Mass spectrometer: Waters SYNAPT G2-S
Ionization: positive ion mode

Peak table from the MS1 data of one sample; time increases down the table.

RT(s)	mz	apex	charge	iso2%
321	718.975	1.2e3	1	-
321	841.979	1.1e3	-	-
321	759.976	1.0e3	-	-
321	800.976	1.0e3	-	-
321	420.060	8.8e2	-	-
321	256.053	8.7e2	-	-
321	772.994	7.8e2	-	-
321	813.989	7.5e2	-	-
321	590.992	6.7e2	-	-
321	837.003	6.6e2	-	-
321	678.478	6.5e2	-	-
321	789.989	6.1e2	2	-
321	637.474	5.2e2	-	-
322	802.516	2.5e3	2	-
322	761.516	1.0e3	-	-
322	472.151	8.3e2	-	-
322	500.990	7.7e2	-	-
322	649.990	7.1e2	-	-
322	451.173	6.9e2	-	-
322	748.990	6.3e2	-	-
322	614.176	5.0e2	-	-
323	793.509	2.5e3	1	-
323	649.056	1.5e3	-	-
323	570.048	1.4e3	-	-
323	652.053	1.1e3	-	-
323	488.047	1.1e3	-	-
323	746.998	8.8e2	-	-
323	664.996	8.8e2	-	-
323	554.153	6.8e2	-	-
323	718.158	6.7e2	-	-
323	532.173	6.7e2	-	-
323	830.997	5.7e2	2	-
323	720.015	5.4e2	-	-
323	710.970	5.1e2	-	-
325	160.034	1.9e3	-	-
325	324.040	1.4e3	-	-
325	628.468	1.4e3	-	-
325	669.470	9.3e2	2	-
325	587.466	7.7e2	-	-
325	751.472	6.8e2	2	-
325	805.489	5.9e2	-	-
325	357.953	5.5e2	-	-
326	620.968	2.5e3	-	-
326	292.959	2.3e3	-	-
326	174.014	2.2e3	-	-
326	538.966	2.0e3	-	-
326	277.998	1.6e3	-	-
326	338.019	1.3e3	1	-
326	748.033	1.3e3	-	-
326	349.034	1.0e3	-	-
326	456.964	9.7e2	-	-
326	374.961	9.3e2	-	-
326	195.995	9.0e2	-	-
326	489.143	8.7e2	-	-
326	309.056	8.7e2	-	-
326	785.980	8.2e2	-	-
326	754.998	6.2e2	-	-
326	595.040	6.1e2	-	-
326	690.981	5.2e2	-	-
327	195.023	2.2e3	-	-
327	203.053	1.2e3	-	-
327	219.035	1.2e3	-	-
327	263.073	1.1e3	-	-
327	508.995	1.0e3	-	-
327	192.024	9.8e2	-	-
327	359.030	9.6e2	-	-
327	202.055	7.9e2	-	-
327	481.148	5.6e2	-	-
327	274.026	5.2e2	-	-
327	317.105	5.0e2	-	-
328	262.992	1.9e3	-	-
328	116.992	1.4e3	-	-
328	331.123	1.2e3	-	-
328	158.092	1.0e3	-	-
328	338.990	8.5e2	-	-
328	180.074	8.3e2	-	-
328	109.101	7.4e2	-	-
329	444.161	1.3e3	-	-
329	144.048	1.2e3	-	-
329	271.060	1.2e3	1	-
329	348.069	8.3e2	-	-
329	331.039	8.2e2	-	-
329	370.050	7.4e2	-	-
329	196.965	7.1e2	-	-
329	317.110	6.7e2	-	-
329	180.138	6.6e2	-	-
329	212.103	5.5e2	-	-
329	211.057	5.0e2	-	-
330	326.086	1.5e3	-	-
330	150.054	1.3e3	-	-
330	255.134	9.6e2	-	-
330	251.136	7.7e2	-	-
330	295.125	6.7e2	-	-
331	123.055	2.4e3	-	-
331	239.139	1.9e3	-	-
331	134.096	1.4e3	-	-
331	483.135	7.9e2	-	-
331	369.104	6.3e2	-	-
331	197.128	5.7e2	-	-
331	705.129	5.4e2	1	-
332	235.009	7.9e2	-	-
332	188.102	7.6e2	-	-
332	779.144	6.9e2	1	74
333	309.141	1.1e3	-	-
333	287.160	8.6e2	-	-
334	347.120	1.1e3	1	-
334	279.170	1.0e3	-	-
334	233.063	9.2e2	-	-
334	191.106	8.5e2	-	-
334	114.055	7.0e2	-	-
334	433.142	6.7e2	-	-
334	325.115	6.3e2	-	-
334	167.117	4.9e2	-	-
335	325.138	2.8e3	1	-
335	271.139	1.6e3	-	-
335	209.117	1.3e3	1	-
335	174.087	1.3e3	-	-
336	427.135	2.5e3	1	12
336	245.149	1.3e3	-	-
336	226.116	1.1e3	-	-
336	779.150	6.0e2	-	-
336	303.190	5.5e2	-	-
336	139.123	5.2e2	-	-
336	213.123	4.9e2	-	-
337	321.115	2.4e3	1	-
337	158.128	2.0e3	-	-
337	266.174	9.8e2	-	-
337	134.081	5.5e2	-	-
338	176.128	1.7e3	-	-
338	337.088	9.9e2	-	-
339	227.127	1.5e3	-	-
339	166.085	7.8e2	-	-
339	186.112	5.7e2	-	-
341	431.095	1.8e3	1	-
341	255.065	1.4e3	1	-
341	236.149	1.4e3	-	-
341	132.044	8.7e2	-	-
341	685.198	8.3e2	-	-
341	348.068	7.2e2	-	-
341	348.039	6.9e2	-	-
342	293.062	2.6e3	-	-
342	453.078	5.7e2	-	-
343	255.133	2.8e3	-	-
343	157.060	2.5e3	-	-
343	111.055	1.9e3	-	-
343	378.982	1.5e3	-	-
343	164.995	9.3e2	-	-
343	671.075	9.3e2	-	-
343	183.074	8.5e2	-	-
344	186.087	1.8e3	1	-
344	216.032	1.7e3	-	-
344	323.112	6.0e2	-	-
345	201.073	2.8e3	-	-
345	262.038	1.6e3	-	-
345	209.128	1.2e3	1	-
345	241.124	1.2e3	1	-
345	246.133	1.1e3	-	-
345	136.075	1.1e3	-	-
345	349.114	7.7e2	-	-
345	302.171	5.0e2	-	-
346	146.117	1.6e3	-	-
346	333.141	1.4e3	-	-
346	294.180	1.0e3	-	-
346	286.158	9.0e2	-	-
346	307.137	8.8e2	-	-
346	317.118	6.7e2	-	-
346	223.055	5.5e2	-	-
347	221.128	1.9e3	-	-
347	140.070	8.1e2	-	-
347	130.086	5.9e2	-	-
347	190.097	5.7e2	-	-
347	231.168	5.3e2	-	-
347	228.083	5.2e2	-	-
347	550.627	5.0e2	-	-
348	249.024	2.2e3	1	-
348	194.042	1.6e3	-	-
348	264.998	1.5e3	-	-
348	834.237	1.0e3	1	-
348	305.302	8.8e2	-	-
348	515.535	8.5e2	1	-
348	239.138	8.1e2	-	-
348	163.061	7.5e2	-	-
348	114.091	7.1e2	-	-
348	172.060	6.1e2	-	-
348	222.131	5.6e2	-	-
349	233.051	2.4e3	-	-
349	187.107	2.3e3	1	-
349	146.081	1.8e3	-	-
349	227.042	1.6e3	-	-
349	100.075	9.8e2	-	-
349	270.085	9.5e2	-	-
349	242.102	8.9e2	-	-
349	199.068	8.3e2	-	-
349	128.070	8.0e2	-	-
349	230.096	7.3e2	-	-
349	255.093	6.1e2	-	-
349	170.080	6.1e2	-	-
349	323.159	5.7e2	-	-
349	487.157	5.4e2	-	-
349	277.154	5.0e2	-	-
